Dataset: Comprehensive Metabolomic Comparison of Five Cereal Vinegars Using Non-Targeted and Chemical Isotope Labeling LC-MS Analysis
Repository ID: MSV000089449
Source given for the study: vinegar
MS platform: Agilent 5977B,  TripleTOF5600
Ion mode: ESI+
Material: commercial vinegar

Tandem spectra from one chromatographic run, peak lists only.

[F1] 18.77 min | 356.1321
m/z:73.0499 int:29.0
m/z:149.1003 int:32.3
m/z:205.0884 int:48.7
m/z:248.1226 int:50.5
m/z:250.1042 int:47.8
m/z:251.9665 int:38.9
m/z:267.9934 int:30.9
m/z:268.0079 int:18.5
m/z:274.1138 int:100.0
m/z:292.1337 int:25.8

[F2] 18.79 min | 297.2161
m/z:156.1378 int:17.0
m/z:188.9854 int:6.4
m/z:190.9999 int:18.5
m/z:192.9778 int:7.6
m/z:205.0164 int:22.3
m/z:207.0368 int:14.6
m/z:248.9898 int:45.9
m/z:265.0191 int:61.1
m/z:281.0521 int:100.0
m/z:297.2178 int:14.1

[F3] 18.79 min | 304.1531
m/z:69.0715 int:60.7
m/z:96.0842 int:33.0
m/z:107.0514 int:26.1
m/z:111.1188 int:44.4
m/z:128.8732 int:18.5
m/z:143.8551 int:83.1
m/z:172.8609 int:100.0
m/z:216.0983 int:24.0
m/z:231.1377 int:33.0
m/z:258.1358 int:81.2

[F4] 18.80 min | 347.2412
m/z:67.0536 int:9.6
m/z:71.0474 int:9.8
m/z:177.0543 int:46.6
m/z:293.2166 int:100.0

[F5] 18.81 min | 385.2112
m/z:197.1043 int:16.5
m/z:234.0842 int:12.0
m/z:299.1940 int:23.7
m/z:299.2194 int:20.3
m/z:319.1307 int:10.5
m/z:323.1543 int:10.6
m/z:325.1362 int:10.6
m/z:340.1501 int:14.5
m/z:341.2233 int:44.8
m/z:385.2062 int:100.0

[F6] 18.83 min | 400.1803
m/z:86.0977 int:3.0
m/z:299.0804 int:5.6
m/z:300.0905 int:22.4
m/z:400.1793 int:100.0

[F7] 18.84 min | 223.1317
m/z:73.0477 int:5.1
m/z:118.9978 int:8.3
m/z:133.0142 int:8.2
m/z:160.9548 int:7.8
m/z:162.9693 int:10.7
m/z:164.9849 int:12.9
m/z:175.9760 int:5.0
m/z:189.0232 int:5.5
m/z:191.0004 int:87.6
m/z:207.0323 int:100.0

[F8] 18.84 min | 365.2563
m/z:121.0617 int:11.5
m/z:127.8881 int:11.8
m/z:144.0820 int:25.1
m/z:156.8972 int:26.2
m/z:160.9946 int:26.6
m/z:202.8972 int:59.6
m/z:279.1042 int:35.0
m/z:347.1695 int:39.0
m/z:347.1932 int:39.0
m/z:365.2562 int:100.0

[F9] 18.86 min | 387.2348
m/z:169.0826 int:5.9
m/z:209.0715 int:6.5
m/z:387.2372 int:100.0

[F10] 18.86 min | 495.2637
m/z:72.0815 int:4.9
m/z:104.0496 int:19.1
m/z:158.0860 int:18.8
m/z:164.1045 int:4.8
m/z:203.1147 int:35.4
m/z:203.1293 int:16.0
m/z:231.1185 int:100.0
m/z:265.1435 int:31.0
m/z:330.2006 int:13.6
m/z:495.2601 int:42.4

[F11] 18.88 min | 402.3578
m/z:71.0854 int:10.8
m/z:127.1207 int:28.8
m/z:129.0733 int:14.5
m/z:147.0718 int:61.9
m/z:158.9293 int:64.4
m/z:209.1295 int:36.9
m/z:230.8972 int:77.5
m/z:249.0847 int:20.1
m/z:293.1524 int:21.8
m/z:384.1942 int:100.0

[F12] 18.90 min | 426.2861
m/z:55.0582 int:4.1
m/z:72.0816 int:93.3
m/z:79.0525 int:3.3
m/z:81.0704 int:3.4
m/z:118.0821 int:28.3
m/z:118.0910 int:12.1
m/z:120.0784 int:8.2
m/z:121.0632 int:12.3
m/z:159.0860 int:18.8
m/z:426.2924 int:100.0

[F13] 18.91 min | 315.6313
m/z:91.0556 int:31.1
m/z:107.0482 int:100.0
m/z:128.0534 int:66.3
m/z:143.0736 int:36.2
m/z:158.0988 int:33.6
m/z:181.0322 int:43.8
m/z:190.1211 int:35.9
m/z:210.0523 int:87.3
m/z:223.0582 int:38.9
m/z:237.0878 int:30.1

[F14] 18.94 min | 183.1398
m/z:51.0244 int:14.5
m/z:55.9359 int:54.2
m/z:56.9444 int:100.0
m/z:67.9352 int:12.8
m/z:77.0399 int:17.8
m/z:80.9766 int:20.3
m/z:97.9701 int:85.2
m/z:98.9817 int:22.6
m/z:115.0516 int:43.4
m/z:141.9600 int:19.1

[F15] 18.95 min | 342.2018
m/z:86.0950 int:22.4
m/z:99.0567 int:9.3
m/z:115.0489 int:70.9
m/z:127.0042 int:15.8
m/z:141.0640 int:9.2
m/z:183.1107 int:100.0
m/z:213.0882 int:6.8
m/z:296.2016 int:26.8
m/z:301.1374 int:27.0
m/z:324.1613 int:11.2

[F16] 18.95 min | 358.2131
m/z:86.0984 int:7.8
m/z:144.0800 int:100.0
m/z:152.0609 int:13.2
m/z:154.0580 int:9.5
m/z:171.0914 int:31.1
m/z:182.0570 int:26.9
m/z:191.0968 int:19.1
m/z:302.1294 int:8.0
m/z:341.0964 int:72.2
m/z:341.1897 int:11.3

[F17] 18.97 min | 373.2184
m/z:73.0484 int:21.4
m/z:207.0270 int:12.9
m/z:224.9359 int:16.9
m/z:250.9715 int:23.3
m/z:250.9955 int:11.9
m/z:252.9666 int:52.1
m/z:267.0023 int:23.8
m/z:268.9950 int:100.0
m/z:283.0463 int:12.0
m/z:357.0680 int:45.9

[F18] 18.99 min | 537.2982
m/z:147.0617 int:29.8
m/z:281.0438 int:33.4
m/z:281.0555 int:56.6
m/z:282.0488 int:100.0
m/z:327.9506 int:25.5
m/z:328.1335 int:27.6
m/z:356.1230 int:26.5
m/z:416.0446 int:35.9
m/z:491.3173 int:36.4
m/z:519.2630 int:48.1

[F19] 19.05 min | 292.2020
m/z:68.0502 int:37.6
m/z:95.0587 int:100.0
m/z:274.1897 int:67.9

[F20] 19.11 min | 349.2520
m/z:91.0555 int:46.8
m/z:98.9809 int:32.5
m/z:166.1201 int:21.1
m/z:182.9300 int:55.3
m/z:185.1143 int:44.5
m/z:233.1081 int:37.4
m/z:234.1143 int:100.0
m/z:250.0992 int:38.8
m/z:295.2231 int:85.6
m/z:349.2521 int:30.5

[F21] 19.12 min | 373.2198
m/z:73.0484 int:21.8
m/z:250.9685 int:19.7
m/z:250.9846 int:10.3
m/z:252.9576 int:13.1
m/z:252.9690 int:24.8
m/z:266.9984 int:17.4
m/z:268.9970 int:76.7
m/z:283.0477 int:22.6
m/z:357.0651 int:49.3
m/z:373.2207 int:100.0

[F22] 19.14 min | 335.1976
m/z:119.0855 int:47.4
m/z:147.0455 int:17.5
m/z:149.0629 int:79.5
m/z:189.1037 int:59.7
m/z:191.0679 int:100.0
m/z:194.1202 int:20.2
m/z:205.0523 int:62.2

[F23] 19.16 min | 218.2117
m/z:55.0580 int:8.1
m/z:60.0468 int:3.4
m/z:67.0519 int:4.2
m/z:70.0673 int:4.1
m/z:84.0820 int:17.2
m/z:128.1102 int:4.7
m/z:152.1038 int:3.1
m/z:156.1025 int:12.3
m/z:182.1162 int:7.4
m/z:200.1272 int:100.0

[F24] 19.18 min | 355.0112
m/z:73.0502 int:4.4
m/z:250.9754 int:32.3
m/z:267.0042 int:100.0

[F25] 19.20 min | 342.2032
m/z:141.1067 int:4.7
m/z:157.0943 int:73.7
m/z:166.0637 int:10.1
m/z:225.1585 int:100.0

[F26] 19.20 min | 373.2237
m/z:73.0478 int:26.0
m/z:158.1018 int:22.3
m/z:159.0967 int:39.8
m/z:170.0627 int:23.1
m/z:196.0750 int:24.9
m/z:250.9872 int:25.0
m/z:252.9657 int:29.8
m/z:267.9975 int:35.5
m/z:268.9943 int:100.0
m/z:357.0697 int:59.6

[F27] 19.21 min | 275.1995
m/z:51.0260 int:3.1
m/z:72.9400 int:7.5
m/z:84.9612 int:35.7
m/z:84.9673 int:8.1
m/z:140.9065 int:10.4
m/z:174.0551 int:17.4
m/z:192.9398 int:24.4
m/z:202.0474 int:100.0

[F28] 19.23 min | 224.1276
m/z:80.0520 int:10.6
m/z:94.0621 int:9.9
m/z:96.9354 int:8.4
m/z:120.0010 int:14.9
m/z:161.9581 int:6.5
m/z:177.9834 int:13.6
m/z:189.9855 int:28.1
m/z:190.9987 int:19.9
m/z:191.9994 int:80.9
m/z:208.0331 int:100.0

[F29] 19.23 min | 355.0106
m/z:73.0483 int:43.6
m/z:91.0542 int:29.2
m/z:165.0735 int:39.3
m/z:222.9324 int:60.9
m/z:250.9583 int:97.0
m/z:250.9716 int:48.5
m/z:267.0008 int:100.0
m/z:294.2377 int:70.0
m/z:294.2484 int:35.0
m/z:295.8109 int:70.2

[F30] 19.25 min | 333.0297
m/z:149.0599 int:18.4
m/z:177.0566 int:7.5
m/z:189.0915 int:10.5
m/z:191.0680 int:45.8
m/z:205.0497 int:16.2
m/z:220.0716 int:12.7
m/z:224.0630 int:9.4
m/z:225.0274 int:10.0
m/z:315.0172 int:19.5
m/z:333.0254 int:100.0

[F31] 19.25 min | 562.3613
m/z:176.0785 int:8.6
m/z:220.1194 int:3.0
m/z:221.1049 int:7.5
m/z:248.1134 int:4.8
m/z:249.0992 int:8.6
m/z:516.3499 int:9.6
m/z:544.3491 int:17.9
m/z:545.3260 int:16.5
m/z:545.3536 int:3.8
m/z:562.3539 int:100.0

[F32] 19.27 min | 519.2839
m/z:73.0516 int:38.1
m/z:147.0665 int:90.2
m/z:170.0973 int:19.4
m/z:265.0213 int:24.2
m/z:281.0345 int:99.7
m/z:281.0568 int:99.7
m/z:315.1175 int:79.2
m/z:326.9687 int:80.7
m/z:491.3064 int:49.4
m/z:502.2659 int:100.0

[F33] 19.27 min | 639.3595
m/z:164.1057 int:15.6
m/z:263.1716 int:19.7
m/z:265.1810 int:19.8
m/z:279.1820 int:20.3
m/z:293.1807 int:20.8
m/z:303.1790 int:47.7
m/z:420.2642 int:56.2
m/z:555.3062 int:64.5
m/z:585.3058 int:29.4
m/z:639.3651 int:100.0

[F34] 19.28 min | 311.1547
m/z:179.1194 int:11.8
m/z:195.1006 int:3.1
m/z:207.0289 int:12.6
m/z:211.0106 int:3.2
m/z:281.1153 int:3.7
m/z:293.1093 int:3.8
m/z:311.1538 int:100.0

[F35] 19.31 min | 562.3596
m/z:176.0735 int:3.5
m/z:221.1054 int:11.3
m/z:249.0894 int:3.4
m/z:249.0957 int:9.5
m/z:406.3175 int:9.2
m/z:516.3470 int:11.3
m/z:544.3327 int:7.7
m/z:544.3638 int:4.5
m/z:545.3252 int:22.5
m/z:562.3564 int:100.0

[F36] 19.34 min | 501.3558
m/z:206.1504 int:24.1
m/z:280.2271 int:16.1
m/z:306.2369 int:25.2
m/z:337.2436 int:17.6
m/z:383.2552 int:100.0
m/z:465.3252 int:78.6
m/z:465.3588 int:20.7
m/z:483.3257 int:15.8
m/z:483.3565 int:21.1
m/z:501.3532 int:29.8

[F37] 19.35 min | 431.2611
m/z:265.1011 int:3.3
m/z:389.2253 int:8.1
m/z:431.2551 int:100.0

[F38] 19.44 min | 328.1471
m/z:98.9837 int:6.0
m/z:133.1030 int:5.2
m/z:140.9181 int:7.2
m/z:154.0674 int:13.1
m/z:221.0815 int:15.9
m/z:236.1323 int:7.2
m/z:238.1424 int:7.0
m/z:264.1300 int:35.9
m/z:275.2271 int:10.0
m/z:282.1378 int:100.0

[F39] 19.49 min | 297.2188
m/z:156.1390 int:9.3
m/z:179.0040 int:10.9
m/z:191.0020 int:32.3
m/z:203.0030 int:11.7
m/z:205.0192 int:16.4
m/z:207.0231 int:10.1
m/z:207.0358 int:16.7
m/z:248.9868 int:68.8
m/z:265.0184 int:64.9
m/z:281.0504 int:100.0

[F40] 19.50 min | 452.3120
m/z:69.0694 int:24.4
m/z:110.0695 int:100.0
m/z:156.0689 int:18.3
m/z:253.0423 int:11.7
m/z:293.1314 int:25.1
m/z:406.3038 int:59.1

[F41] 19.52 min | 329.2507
m/z:55.9404 int:3.3
m/z:72.0816 int:12.7
m/z:72.9399 int:2.5
m/z:80.9729 int:14.0
m/z:81.0696 int:2.6
m/z:98.9849 int:100.0
m/z:172.8616 int:5.7
m/z:188.0772 int:4.0
m/z:246.8612 int:9.1

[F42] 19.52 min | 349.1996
m/z:55.0541 int:11.5
m/z:91.0515 int:100.0
m/z:91.0605 int:37.8
m/z:119.0891 int:67.8
m/z:120.0756 int:51.0
m/z:200.1074 int:22.0
m/z:204.8323 int:66.6
m/z:303.2227 int:54.1

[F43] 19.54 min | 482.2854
m/z:84.0825 int:19.5
m/z:268.1118 int:14.1
m/z:305.1796 int:15.0
m/z:305.2005 int:11.3
m/z:323.1997 int:68.4
m/z:361.1741 int:12.3
m/z:369.1976 int:100.0
m/z:464.2056 int:18.5
m/z:464.2394 int:37.1
m/z:482.2816 int:84.5

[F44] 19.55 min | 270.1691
m/z:84.9594 int:24.3
m/z:95.0900 int:20.0
m/z:137.0630 int:41.2
m/z:141.0840 int:26.1
m/z:154.1201 int:100.0
m/z:154.8963 int:21.9
m/z:155.1110 int:32.8
m/z:167.1056 int:26.5
m/z:181.1440 int:23.7
m/z:224.1679 int:48.2

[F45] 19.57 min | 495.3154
m/z:134.0563 int:9.9
m/z:217.1198 int:19.0
m/z:312.1863 int:15.2
m/z:313.1962 int:15.2
m/z:313.2045 int:49.7
m/z:314.1808 int:45.6
m/z:331.2075 int:7.8
m/z:377.2282 int:100.0
m/z:431.2865 int:27.6
m/z:477.3011 int:37.5

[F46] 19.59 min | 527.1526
m/z:193.0547 int:7.5
m/z:251.0905 int:6.8
m/z:469.1014 int:9.3
m/z:509.2787 int:2.4
m/z:527.1553 int:100.0

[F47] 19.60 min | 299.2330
m/z:70.0644 int:31.9
m/z:190.9943 int:10.2
m/z:207.0132 int:10.6
m/z:207.0330 int:10.6
m/z:209.0265 int:44.0
m/z:248.9998 int:11.6
m/z:250.9841 int:45.5
m/z:267.0225 int:53.8
m/z:281.0457 int:16.5
m/z:283.0500 int:100.0

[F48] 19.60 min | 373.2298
m/z:73.0472 int:33.4
m/z:144.0750 int:16.2
m/z:158.0966 int:35.0
m/z:159.0989 int:33.1
m/z:170.0988 int:17.4
m/z:252.9640 int:43.2
m/z:267.0040 int:37.5
m/z:268.9951 int:100.0
m/z:283.0481 int:18.1
m/z:357.0659 int:79.7

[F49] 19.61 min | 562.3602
m/z:221.0949 int:8.6
m/z:243.0822 int:4.5
m/z:301.1396 int:3.3
m/z:516.1437 int:4.4
m/z:516.2563 int:26.1
m/z:516.3576 int:8.7
m/z:544.3403 int:6.7
m/z:545.3005 int:9.0
m/z:545.3565 int:20.1
m/z:562.3547 int:100.0

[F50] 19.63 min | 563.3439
m/z:110.0686 int:0.9
m/z:221.1027 int:12.2
m/z:251.1546 int:13.9
m/z:517.2668 int:4.0
m/z:545.2943 int:4.1
m/z:545.3618 int:2.1
m/z:546.3494 int:4.1
m/z:563.3428 int:100.0

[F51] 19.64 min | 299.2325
m/z:57.0756 int:28.4
m/z:70.0680 int:23.4
m/z:181.0063 int:19.0
m/z:182.0911 int:25.4
m/z:192.9959 int:13.1
m/z:202.1911 int:20.1
m/z:250.9883 int:78.3
m/z:267.0195 int:100.0
m/z:281.0594 int:31.6
m/z:283.0516 int:71.3

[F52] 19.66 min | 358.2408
m/z:87.0431 int:11.2
m/z:115.0376 int:12.9
m/z:160.1146 int:35.5
m/z:165.0698 int:32.0
m/z:184.1104 int:16.3
m/z:198.1060 int:16.9
m/z:241.0881 int:24.9
m/z:341.0887 int:100.0
m/z:341.1003 int:23.0
m/z:358.2417 int:15.2

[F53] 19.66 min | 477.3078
m/z:72.0824 int:53.5
m/z:86.0975 int:35.7
m/z:166.0860 int:25.2
m/z:171.1492 int:19.5
m/z:185.1634 int:100.0
m/z:199.1407 int:9.6
m/z:213.1585 int:95.2
m/z:265.1580 int:97.0
m/z:312.2297 int:32.0
m/z:477.3099 int:28.1

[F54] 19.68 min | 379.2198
m/z:248.9500 int:20.3
m/z:379.2198 int:100.0

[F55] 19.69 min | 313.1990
m/z:84.9551 int:5.5
m/z:91.0561 int:14.2
m/z:149.0226 int:18.2
m/z:154.0754 int:11.1
m/z:207.0247 int:8.6
m/z:230.8791 int:13.6
m/z:313.1998 int:100.0

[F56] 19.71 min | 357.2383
m/z:72.0784 int:68.1
m/z:86.0984 int:56.9
m/z:99.0426 int:67.0
m/z:115.0412 int:77.4
m/z:160.1313 int:92.3
m/z:174.8723 int:53.0
m/z:192.1328 int:100.0
m/z:206.8318 int:80.7
m/z:267.0015 int:52.4
m/z:269.1238 int:65.8

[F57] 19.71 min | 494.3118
m/z:182.0811 int:32.0
m/z:245.1432 int:24.5
m/z:277.2150 int:60.8
m/z:279.1421 int:26.1
m/z:304.1830 int:79.6
m/z:312.1902 int:100.0
m/z:313.1710 int:27.7
m/z:358.2020 int:39.5
m/z:376.2026 int:46.0
m/z:476.3080 int:58.1

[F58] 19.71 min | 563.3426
m/z:110.0783 int:40.3
m/z:178.1384 int:64.1
m/z:221.1001 int:100.0
m/z:267.1191 int:31.4

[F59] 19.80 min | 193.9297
m/z:55.0180 int:3.4
m/z:58.0669 int:16.6
m/z:65.0408 int:2.2
m/z:77.0409 int:46.7
m/z:79.0550 int:11.0
m/z:91.0521 int:4.4
m/z:107.0508 int:100.0
m/z:134.8900 int:14.2
m/z:134.8987 int:2.2
m/z:135.0444 int:92.2

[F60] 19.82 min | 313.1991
m/z:84.9597 int:3.6
m/z:112.9044 int:1.4
m/z:149.0338 int:4.7
m/z:186.8996 int:1.8
m/z:230.8876 int:13.7
m/z:271.1433 int:6.4
m/z:271.1593 int:22.3
m/z:313.1996 int:100.0

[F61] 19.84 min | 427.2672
m/z:382.2053 int:72.8
m/z:391.1786 int:18.4
m/z:427.2679 int:100.0

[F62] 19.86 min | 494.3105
m/z:145.0632 int:16.1
m/z:312.1956 int:91.3
m/z:313.1779 int:11.3
m/z:313.1903 int:11.8
m/z:330.2097 int:30.8
m/z:359.1803 int:14.5
m/z:376.2101 int:100.0
m/z:395.2504 int:19.0
m/z:412.2465 int:15.5
m/z:476.2985 int:59.7

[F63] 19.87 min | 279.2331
m/z:65.0406 int:4.5
m/z:93.0350 int:4.0
m/z:121.0286 int:11.0
m/z:149.0228 int:100.0
m/z:201.0442 int:14.1

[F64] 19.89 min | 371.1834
m/z:73.0485 int:31.5
m/z:129.0545 int:8.6
m/z:205.0174 int:4.1
m/z:222.9351 int:6.0
m/z:248.9874 int:18.5
m/z:250.9653 int:38.2
m/z:265.0241 int:11.4
m/z:266.9994 int:100.0
m/z:281.0476 int:19.9
m/z:355.0677 int:40.1

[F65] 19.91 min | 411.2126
m/z:84.9635 int:5.4
m/z:278.1720 int:29.1
m/z:365.2023 int:100.0
m/z:365.2232 int:66.7
m/z:411.2154 int:11.8

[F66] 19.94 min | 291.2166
m/z:57.0365 int:93.7
m/z:84.9636 int:25.4
m/z:146.0630 int:100.0
m/z:201.0900 int:78.3

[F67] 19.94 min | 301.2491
m/z:86.0934 int:100.0
m/z:121.0942 int:59.3
m/z:188.1654 int:73.9
m/z:209.0368 int:26.0

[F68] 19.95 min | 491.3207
m/z:195.0818 int:13.7
m/z:428.2139 int:78.8
m/z:445.2778 int:100.0

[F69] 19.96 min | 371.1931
m/z:73.0486 int:31.1
m/z:129.0558 int:5.4
m/z:178.9637 int:5.3
m/z:222.9349 int:7.8
m/z:248.9882 int:12.6
m/z:250.9678 int:40.5
m/z:265.0212 int:12.0
m/z:266.9996 int:100.0
m/z:281.0512 int:19.4
m/z:355.0716 int:40.4

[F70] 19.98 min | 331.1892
m/z:56.9631 int:22.7
m/z:98.9858 int:44.7
m/z:133.1006 int:17.3
m/z:139.0564 int:14.2
m/z:143.0833 int:10.8
m/z:233.1145 int:13.8
m/z:277.2200 int:40.0
m/z:303.1896 int:31.4
m/z:313.0448 int:69.0
m/z:331.1924 int:100.0

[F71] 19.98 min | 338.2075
m/z:56.9658 int:2.8
m/z:84.9656 int:6.9
m/z:91.0521 int:7.1
m/z:111.0481 int:23.6
m/z:153.0970 int:18.5
m/z:153.1073 int:9.2
m/z:221.1574 int:100.0
m/z:293.1108 int:25.6

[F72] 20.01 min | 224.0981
m/z:97.9704 int:8.8
m/z:118.9199 int:12.9
m/z:136.9263 int:12.1
m/z:145.0250 int:14.3
m/z:161.9473 int:11.3
m/z:165.9802 int:9.5
m/z:190.0295 int:8.2
m/z:190.9951 int:9.2
m/z:191.9998 int:100.0
m/z:208.0335 int:61.8

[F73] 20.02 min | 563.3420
m/z:72.0795 int:7.1
m/z:110.0702 int:6.5
m/z:176.0773 int:2.8
m/z:204.0790 int:5.9
m/z:221.0976 int:9.6
m/z:434.2659 int:8.7
m/z:517.1703 int:14.2
m/z:563.3483 int:100.0

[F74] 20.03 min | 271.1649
m/z:67.0584 int:11.5
m/z:91.0561 int:11.5
m/z:95.0831 int:5.9
m/z:141.0991 int:7.2
m/z:155.1115 int:15.1
m/z:157.0990 int:100.0
m/z:162.9036 int:7.7
m/z:164.9979 int:15.5
m/z:169.1110 int:15.7
m/z:225.1605 int:18.1

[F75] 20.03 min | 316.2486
m/z:55.0584 int:14.8
m/z:71.0890 int:2.4
m/z:72.0826 int:100.0
m/z:95.0888 int:2.8
m/z:118.0853 int:35.7
m/z:140.9181 int:2.2
m/z:212.0633 int:2.0
m/z:227.0098 int:2.1

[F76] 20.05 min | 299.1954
m/z:159.0816 int:14.1
m/z:192.9980 int:10.3
m/z:207.0105 int:10.7
m/z:207.0369 int:10.7
m/z:249.9905 int:23.5
m/z:250.9824 int:100.0
m/z:265.0199 int:24.2
m/z:281.0477 int:31.1
m/z:283.0419 int:43.7
m/z:283.0595 int:65.6

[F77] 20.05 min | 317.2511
m/z:55.0620 int:22.2
m/z:55.9388 int:12.8
m/z:72.0830 int:100.0
m/z:73.0845 int:37.5
m/z:84.9623 int:11.8
m/z:118.0866 int:35.8
m/z:118.0910 int:9.3
m/z:156.8932 int:16.1
m/z:241.0928 int:13.3
m/z:257.0885 int:20.6

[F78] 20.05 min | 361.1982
m/z:72.0483 int:5.0
m/z:100.0377 int:31.4
m/z:107.0500 int:9.1
m/z:129.0637 int:3.3
m/z:157.0881 int:28.4
m/z:168.1012 int:100.0
m/z:202.0928 int:4.2
m/z:232.8917 int:8.9

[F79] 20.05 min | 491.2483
m/z:91.0541 int:5.5
m/z:243.1240 int:18.0
m/z:314.1397 int:41.0
m/z:332.1277 int:49.0
m/z:332.1498 int:69.0
m/z:332.1683 int:52.7
m/z:360.1667 int:11.0
m/z:491.2498 int:100.0

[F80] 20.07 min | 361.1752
m/z:72.0466 int:20.3
m/z:100.0380 int:33.3
m/z:129.0645 int:27.1
m/z:145.0847 int:16.4
m/z:156.0788 int:21.3
m/z:157.0872 int:46.6
m/z:168.0998 int:100.0
m/z:169.0871 int:44.4
m/z:268.9675 int:50.4
m/z:325.1881 int:24.6

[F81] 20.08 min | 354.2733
m/z:84.0826 int:3.2
m/z:86.0951 int:9.7
m/z:129.0694 int:15.8
m/z:188.1006 int:19.1
m/z:211.1403 int:79.0
m/z:228.1711 int:100.0
m/z:265.0807 int:5.7

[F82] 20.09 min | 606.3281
m/z:158.0926 int:9.4
m/z:168.0772 int:7.3
m/z:185.1023 int:4.0
m/z:213.1072 int:8.2
m/z:298.1891 int:26.2
m/z:326.1842 int:20.3
m/z:606.3223 int:100.0

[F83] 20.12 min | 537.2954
m/z:248.1070 int:18.0
m/z:281.0505 int:69.3
m/z:282.0498 int:86.1
m/z:327.9659 int:31.5
m/z:416.0287 int:26.6
m/z:502.2391 int:14.3
m/z:502.2624 int:29.1
m/z:504.1064 int:35.4
m/z:519.2806 int:100.0
m/z:537.2935 int:63.0

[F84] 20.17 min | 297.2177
m/z:73.0477 int:12.0
m/z:156.1380 int:15.2
m/z:179.0035 int:17.8
m/z:191.0024 int:20.4
m/z:205.0153 int:9.2
m/z:207.0328 int:18.0
m/z:214.9242 int:7.8
m/z:248.9854 int:58.4
m/z:265.0190 int:52.9
m/z:281.0510 int:100.0

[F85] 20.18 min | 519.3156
m/z:147.0606 int:3.4
m/z:207.0265 int:10.7
m/z:281.0513 int:40.2
m/z:281.0724 int:3.1
m/z:326.9514 int:3.4
m/z:326.9827 int:15.2
m/z:415.0316 int:9.5
m/z:415.0431 int:7.6
m/z:477.2610 int:4.1
m/z:519.3085 int:100.0

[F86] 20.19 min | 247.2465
m/z:70.0722 int:11.7
m/z:88.0805 int:6.6
m/z:110.9721 int:7.4
m/z:121.0632 int:1.9
m/z:124.0852 int:7.8
m/z:140.9902 int:4.2
m/z:187.8655 int:7.2
m/z:201.0149 int:7.5
m/z:229.2370 int:21.2
m/z:247.2476 int:100.0

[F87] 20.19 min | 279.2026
m/z:65.0395 int:3.8
m/z:93.0343 int:3.6
m/z:121.0277 int:9.6
m/z:149.0225 int:100.0
m/z:173.0503 int:4.0
m/z:201.0450 int:13.9

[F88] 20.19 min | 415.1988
m/z:195.0735 int:7.7
m/z:251.0915 int:22.9
m/z:333.1724 int:27.7
m/z:333.1911 int:7.5
m/z:369.1894 int:100.0
m/z:369.2116 int:37.1

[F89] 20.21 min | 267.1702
m/z:123.0946 int:90.0
m/z:151.0862 int:64.1
m/z:152.0891 int:100.0
m/z:156.8890 int:87.1
m/z:165.1011 int:59.5
m/z:165.1342 int:44.6
m/z:174.8722 int:61.3
m/z:193.1265 int:72.4
m/z:195.1438 int:97.1
m/z:221.1202 int:51.7

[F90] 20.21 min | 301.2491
m/z:72.0831 int:17.7
m/z:86.0958 int:19.3
m/z:127.0053 int:23.5
m/z:142.0747 int:16.6
m/z:185.1670 int:9.4
m/z:188.1612 int:100.0

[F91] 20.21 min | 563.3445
m/z:176.0836 int:5.4
m/z:221.0988 int:1.2
m/z:221.1076 int:3.6
m/z:249.0927 int:11.6
m/z:250.0755 int:2.6
m/z:267.1004 int:8.0
m/z:406.3103 int:1.6
m/z:545.3055 int:11.4
m/z:545.3428 int:7.6
m/z:563.3452 int:100.0

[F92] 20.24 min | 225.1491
m/z:77.0409 int:12.6
m/z:79.0581 int:6.4
m/z:134.0081 int:6.3
m/z:162.9539 int:4.6
m/z:164.9670 int:9.3
m/z:167.0781 int:4.7
m/z:177.9688 int:4.8
m/z:192.0002 int:7.5
m/z:192.9988 int:100.0
m/z:209.0326 int:59.9

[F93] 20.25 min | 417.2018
m/z:131.0860 int:14.1
m/z:140.9152 int:14.6
m/z:143.0824 int:18.3
m/z:172.0786 int:8.1
m/z:172.1091 int:4.0
m/z:188.1091 int:4.2
m/z:242.1496 int:100.0
m/z:261.0177 int:14.9
m/z:399.0931 int:61.3

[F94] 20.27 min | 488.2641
m/z:239.0958 int:24.3
m/z:254.1222 int:6.4
m/z:272.1293 int:8.1
m/z:300.1306 int:4.7
m/z:382.2393 int:13.1
m/z:426.2232 int:6.5
m/z:444.2342 int:11.5
m/z:444.2544 int:9.3
m/z:486.6794 int:4.0
m/z:488.2640 int:100.0

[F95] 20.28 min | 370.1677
m/z:125.0605 int:11.6
m/z:144.0796 int:24.4
m/z:177.0756 int:13.8
m/z:206.0894 int:14.8
m/z:268.1267 int:46.6
m/z:292.1274 int:30.9
m/z:334.1818 int:28.8
m/z:352.1481 int:29.1
m/z:352.1683 int:26.9
m/z:370.1629 int:100.0

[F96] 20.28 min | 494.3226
m/z:110.0740 int:67.6
m/z:156.0786 int:7.3
m/z:158.0604 int:29.2
m/z:216.1172 int:73.8
m/z:406.2859 int:23.4
m/z:406.3091 int:81.9
m/z:452.3037 int:100.0

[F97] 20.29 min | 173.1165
m/z:55.9362 int:12.5
m/z:62.9831 int:22.4
m/z:69.0465 int:10.4
m/z:71.0594 int:9.7
m/z:72.9447 int:8.9
m/z:76.0210 int:18.2
m/z:90.9042 int:100.0
m/z:109.1032 int:4.4
m/z:131.9268 int:12.0
m/z:132.0087 int:9.6

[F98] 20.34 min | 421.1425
m/z:225.0180 int:19.1
m/z:227.0382 int:42.2
m/z:267.0589 int:100.0
m/z:339.2135 int:35.2
m/z:349.1410 int:50.6
m/z:349.1574 int:33.3
m/z:367.1497 int:79.3
m/z:375.2034 int:18.5
m/z:385.1546 int:43.8
m/z:385.1726 int:18.8

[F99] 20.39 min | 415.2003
m/z:181.0565 int:5.0
m/z:195.0684 int:5.9
m/z:211.0663 int:34.5
m/z:251.1015 int:17.8
m/z:263.0989 int:4.5
m/z:333.1777 int:30.7
m/z:351.1851 int:7.0
m/z:369.1967 int:100.0

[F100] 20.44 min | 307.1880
m/z:57.0734 int:6.7
m/z:82.9880 int:51.7
m/z:84.9593 int:13.8
m/z:113.8691 int:9.4
m/z:135.0501 int:13.7
m/z:145.0899 int:7.1
m/z:149.0200 int:3.6
m/z:172.1343 int:7.7
m/z:217.8543 int:17.4
m/z:307.1924 int:100.0
